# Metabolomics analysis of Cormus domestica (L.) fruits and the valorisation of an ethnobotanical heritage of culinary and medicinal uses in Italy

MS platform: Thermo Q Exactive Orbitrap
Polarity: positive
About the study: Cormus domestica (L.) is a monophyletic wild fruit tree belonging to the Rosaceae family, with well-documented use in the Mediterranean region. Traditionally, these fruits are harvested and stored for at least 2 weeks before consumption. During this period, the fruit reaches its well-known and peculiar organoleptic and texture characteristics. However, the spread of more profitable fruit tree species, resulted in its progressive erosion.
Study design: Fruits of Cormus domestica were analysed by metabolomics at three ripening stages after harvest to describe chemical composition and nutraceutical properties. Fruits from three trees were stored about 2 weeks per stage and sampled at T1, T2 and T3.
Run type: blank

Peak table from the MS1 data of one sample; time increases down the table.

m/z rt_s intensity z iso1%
149.0806 422 1.2e6 - -
273.1180 422 1.1e6 - -
305.0678 422 1.0e6 - -
432.2645 422 1.1e6 - -
89.0595 422 9.6e5 - -
217.1047 422 7.0e5 - -
307.0682 422 6.4e5 - -
230.1323 422 4.4e5 - -
97.0395 423 5.7e5 - -
295.1126 423 5.7e5 - -
385.3461 423 4.5e5 - -
348.3103 423 4.5e5 - -
230.0890 423 6.9e5 - -
324.2014 423 5.6e5 - -
206.1900 423 5.5e5 - -
287.0805 423 5.1e5 - -
179.1068 423 4.8e5 - -
281.2664 423 4.7e5 - -
571.8284 423 1.3e6 2 65
569.3505 423 1.1e6 2 52
519.7863 424 1.3e6 2 53
281.1355 424 1.2e6 - -
517.3086 424 9.6e5 - -
522.2640 424 4.8e5 - -
97.1010 424 5.1e5 - -
96.0442 424 4.8e5 - -
219.1349 425 7.4e5 - -
177.0881 425 1.4e6 - -
229.1414 425 9.6e5 - -
153.0539 425 5.6e5 - -
263.1250 425 5.0e5 - -
211.1299 425 1.2e6 - -
283.1511 426 5.2e5 - -
305.1719 426 9.0e5 - -
233.1143 426 9.3e5 - -
593.8413 427 7.4e5 2 61
591.3636 427 6.9e5 2 64
541.7994 427 9.7e5 2 54
153.0543 427 5.9e5 - -
539.3218 428 8.8e5 - -
